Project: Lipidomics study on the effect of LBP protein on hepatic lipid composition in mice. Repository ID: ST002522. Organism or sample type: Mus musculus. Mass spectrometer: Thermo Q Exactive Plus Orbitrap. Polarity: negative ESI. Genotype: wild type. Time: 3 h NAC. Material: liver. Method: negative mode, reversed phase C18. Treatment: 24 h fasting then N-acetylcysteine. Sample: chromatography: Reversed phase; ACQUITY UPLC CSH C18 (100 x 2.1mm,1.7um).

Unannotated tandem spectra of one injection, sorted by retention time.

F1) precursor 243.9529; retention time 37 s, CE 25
faint, <15% | 199.8512 203.8742 217.9007 201.8678 185.8639 99.9246
moderate, 15-50% | 158.9748 215.8465
intense, >50% | 200.8507 115.9197

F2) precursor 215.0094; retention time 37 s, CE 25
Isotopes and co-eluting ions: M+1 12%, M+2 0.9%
faint, <15% | 215.1277 214.9598
intense, >50% | 215.0092

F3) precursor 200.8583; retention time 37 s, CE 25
faint, <15% | 99.9247
intense, >50% | 200.8576

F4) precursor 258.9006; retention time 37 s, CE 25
moderate, 15-50% | 99.9247
intense, >50% | 200.8582

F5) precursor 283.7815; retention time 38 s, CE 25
faint, <15% | 199.8493 141.1500 197.7707
intense, >50% | 283.7809

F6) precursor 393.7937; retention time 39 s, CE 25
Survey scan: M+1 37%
intense, >50% | 179.1753 163.1053 82.9807 366.4068

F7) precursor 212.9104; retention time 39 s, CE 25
faint, <15% | 169.1229 169.0863 151.1119 195.1023 99.9245 89.0954
intense, >50% | 212.9104 118.9233

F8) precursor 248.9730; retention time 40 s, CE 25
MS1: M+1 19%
faint, <15% | 249.0355 249.1498
intense, >50% | 248.9729

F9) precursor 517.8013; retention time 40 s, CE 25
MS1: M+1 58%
intense, >50% | 192.9162 231.5288 98.2675 283.7943 112.5538 167.0197

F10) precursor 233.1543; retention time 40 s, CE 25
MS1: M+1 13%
faint, <15% | 159.0654 188.9417 97.0647 228.9910 197.8572 100.9254 116.9199 177.0203
intense, >50% | 233.1541

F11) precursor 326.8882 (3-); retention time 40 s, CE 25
faint, <15% | 100.9322 851.0765 146.9379 190.9284
moderate, 15-50% | 283.2430 200.8533
intense, >50% | 115.9198 222.8409 158.9748 144.9229

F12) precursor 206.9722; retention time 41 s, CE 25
faint, <15% | 118.9921 163.0752 163.0030 121.0286 114.8530 180.0564
moderate, 15-50% | 99.9246
intense, >50% | 162.9819 206.9723

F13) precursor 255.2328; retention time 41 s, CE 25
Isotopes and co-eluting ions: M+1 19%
faint, <15% | 168.0671
intense, >50% | 255.2325

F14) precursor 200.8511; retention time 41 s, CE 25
intense, >50% | 99.9247

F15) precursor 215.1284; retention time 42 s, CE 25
faint, <15% | 215.1280 214.9605 215.0479 215.0587
intense, >50% | 215.0094

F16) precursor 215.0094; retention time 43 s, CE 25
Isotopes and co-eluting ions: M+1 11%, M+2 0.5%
faint, <15% | 215.1276 215.0587 214.9610 215.0482 214.9704
intense, >50% | 215.0093

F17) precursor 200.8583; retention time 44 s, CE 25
faint, <15% | 99.9247
intense, >50% | 200.8576

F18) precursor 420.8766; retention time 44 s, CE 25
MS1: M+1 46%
intense, >50% | 229.2263 231.2671 232.7986 272.2973

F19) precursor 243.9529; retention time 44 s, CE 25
faint, <15% | 217.9018 203.8738 100.9331 185.8634 201.8659
moderate, 15-50% | 158.9745 215.8457 199.8511
intense, >50% | 200.8506 115.9197

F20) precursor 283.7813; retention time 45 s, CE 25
faint, <15% | 199.8503 229.8178
intense, >50% | 283.7813

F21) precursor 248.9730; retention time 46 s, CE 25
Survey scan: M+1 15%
faint, <15% | 112.9841
intense, >50% | 248.9730

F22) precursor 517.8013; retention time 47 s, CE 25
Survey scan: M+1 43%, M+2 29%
moderate, 15-50% | 200.8578 301.2518
intense, >50% | 199.8501 301.2164

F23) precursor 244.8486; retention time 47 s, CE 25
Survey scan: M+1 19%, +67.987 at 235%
faint, <15% | 116.9192 216.8456 159.9754 237.8173 110.9425
moderate, 15-50% | 99.9247 201.8491
intense, >50% | 200.8584

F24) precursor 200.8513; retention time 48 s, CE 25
intense, >50% | 99.9247

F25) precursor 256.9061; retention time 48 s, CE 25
faint, <15% | 213.8185 97.9304 99.9247 210.9489 115.9198 116.9273 198.8420 198.8331
intense, >50% | 198.8637

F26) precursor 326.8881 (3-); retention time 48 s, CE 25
faint, <15% | 199.8494 146.9387 89.6390 555.6985
moderate, 15-50% | 283.2430 200.8573
intense, >50% | 115.9196 222.8411 158.9749 144.9224

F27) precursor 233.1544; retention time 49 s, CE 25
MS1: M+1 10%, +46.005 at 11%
faint, <15% | 159.0660 97.0650 188.9418 197.8562 189.0536 145.9245 142.0587
intense, >50% | 233.1544

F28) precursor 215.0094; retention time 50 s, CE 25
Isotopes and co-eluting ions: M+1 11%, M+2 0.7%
faint, <15% | 215.0583 215.1272 214.9600 215.0485
intense, >50% | 215.0093

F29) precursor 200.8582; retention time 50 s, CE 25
faint, <15% | 99.9247
intense, >50% | 200.8577

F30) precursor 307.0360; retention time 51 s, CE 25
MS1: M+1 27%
faint, <15% | 115.9199 229.2256 158.9753 168.0607
intense, >50% | 307.0361

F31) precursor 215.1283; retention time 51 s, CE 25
faint, <15% | 215.1283 214.9602 215.0577 214.9704 215.0483
intense, >50% | 215.0094

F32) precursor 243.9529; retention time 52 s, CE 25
faint, <15% | 185.8631 201.8659 203.8737 100.9324
moderate, 15-50% | 215.8456 217.9015 199.8499
intense, >50% | 115.9197 200.8508 158.9747

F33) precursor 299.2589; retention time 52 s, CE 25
faint, <15% | 197.8558 222.8402 116.9275 115.9196 169.8562
intense, >50% | 199.8505 299.2582

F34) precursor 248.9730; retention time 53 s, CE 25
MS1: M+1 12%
faint, <15% | 249.0345 249.1490 248.9109 249.1105
intense, >50% | 248.9729

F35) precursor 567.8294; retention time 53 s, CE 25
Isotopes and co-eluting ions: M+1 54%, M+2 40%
intense, >50% | 229.1028 165.7954 538.0366 555.0815 222.0014 387.7020 126.9253 264.7063 249.8018

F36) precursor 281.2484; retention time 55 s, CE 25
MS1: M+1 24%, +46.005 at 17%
faint, <15% | 243.0609 221.8412 222.8484 151.0255 111.0185 243.7887 139.9489 92.9774
intense, >50% | 281.2481

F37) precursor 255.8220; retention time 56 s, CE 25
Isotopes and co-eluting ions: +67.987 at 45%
faint, <15% | 255.8219 166.0172
moderate, 15-50% | 124.0064
intense, >50% | 219.8450

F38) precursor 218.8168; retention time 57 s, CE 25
faint, <15% | 151.0255
moderate, 15-50% | 218.8168
intense, >50% | 160.8413

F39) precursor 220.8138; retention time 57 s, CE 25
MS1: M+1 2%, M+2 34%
faint, <15% | 160.8413
moderate, 15-50% | 220.8138
intense, >50% | 162.8382

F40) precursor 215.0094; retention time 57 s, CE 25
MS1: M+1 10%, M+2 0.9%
faint, <15% | 215.1276 215.0481 214.9597 215.0565
intense, >50% | 215.0093

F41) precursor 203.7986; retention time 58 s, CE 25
faint, <15% | 178.0504 143.8647 159.8547 160.0398 155.8672 136.0346
intense, >50% | 203.7986 166.8325

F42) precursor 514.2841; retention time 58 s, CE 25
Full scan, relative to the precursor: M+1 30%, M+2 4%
faint, <15% | 128.5672
intense, >50% | 514.2839

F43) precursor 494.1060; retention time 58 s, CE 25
moderate, 15-50% | 301.2299 494.1107 89.0220 271.0045
intense, >50% | 458.1309 124.0065 227.0683

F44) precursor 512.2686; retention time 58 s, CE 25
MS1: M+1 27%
faint, <15% | 128.0634
intense, >50% | 512.2684

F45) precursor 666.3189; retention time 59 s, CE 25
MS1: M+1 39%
faint, <15% | 124.0062 229.8254 350.0023 301.2190 110.9330 260.1554 432.2846 164.8835 410.3700
intense, >50% | 514.2841

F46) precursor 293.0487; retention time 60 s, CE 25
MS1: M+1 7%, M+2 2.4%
faint, <15% | 124.0066 236.1056 221.1543 220.1462 157.0351 225.0008 157.0125
intense, >50% | 112.9846

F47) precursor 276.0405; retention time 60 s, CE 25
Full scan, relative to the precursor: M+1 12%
faint, <15% | 112.9846 139.9843 181.9697 230.9476 272.7045 251.0293 270.3363 152.8339
intense, >50% | 124.0065

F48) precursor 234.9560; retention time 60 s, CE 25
faint, <15% | 151.0254 134.0223 133.0139 135.0303 124.0065 125.9277 207.9440 79.0253
intense, >50% | 234.9559

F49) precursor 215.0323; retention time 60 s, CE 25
intense, >50% | 89.0232

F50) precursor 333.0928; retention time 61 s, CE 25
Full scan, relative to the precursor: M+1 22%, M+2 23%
faint, <15% | 115.9196 112.9843 158.9748 200.0560 116.9273 151.0252 124.0058
moderate, 15-50% | 243.0618
intense, >50% | 89.0233 297.1129

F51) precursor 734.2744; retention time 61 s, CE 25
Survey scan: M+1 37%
faint, <15% | 514.2867 124.0068 100.9326 99.9248 608.9159
intense, >50% | 158.9747 115.9197

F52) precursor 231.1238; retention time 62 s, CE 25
faint, <15% | 75.0075 115.9189 132.0445 187.9395 186.9320 116.9275
intense, >50% | 231.1232

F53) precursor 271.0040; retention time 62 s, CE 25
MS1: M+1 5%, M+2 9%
faint, <15% | 135.0304 271.0041 203.0822 203.0192
intense, >50% | 124.0064

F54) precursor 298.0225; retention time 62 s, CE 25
faint, <15% | 135.0301 190.0585 166.0582 165.0545 189.0551 107.0493
moderate, 15-50% | 254.1265 124.0065 118.0501
intense, >50% | 151.0253

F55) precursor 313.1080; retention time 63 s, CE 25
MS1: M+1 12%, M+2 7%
faint, <15% | 75.0076 123.0443 267.0722 255.2335 269.1220 298.0475 205.0494 134.0458 277.1220
intense, >50% | 313.1082

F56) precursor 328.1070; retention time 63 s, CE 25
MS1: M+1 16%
faint, <15% | 119.0340 301.2252 99.9248 101.0233 144.9000
moderate, 15-50% | 191.9943 89.0233 312.9997
intense, >50% | 148.0429 124.0064

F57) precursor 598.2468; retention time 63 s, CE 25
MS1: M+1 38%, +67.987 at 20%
faint, <15% | 514.1999 301.2257 115.9195 227.7997 402.1489 153.1869 413.2913 124.9876 168.0466
intense, >50% | 514.2842

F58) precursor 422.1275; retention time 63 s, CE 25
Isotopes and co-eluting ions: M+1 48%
faint, <15% | 226.7601 301.2420 301.2084 78.9526 110.9344 226.7388 242.1154
moderate, 15-50% | 115.9196 158.9753
intense, >50% | 124.0063

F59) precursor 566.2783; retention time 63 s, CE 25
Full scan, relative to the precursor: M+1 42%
faint, <15% | 566.2795 124.0061 282.7717 106.0834
intense, >50% | 498.2897

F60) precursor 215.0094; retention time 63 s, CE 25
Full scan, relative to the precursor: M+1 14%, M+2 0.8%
faint, <15% | 215.1273 215.0581 215.0484 214.9601
intense, >50% | 215.0093
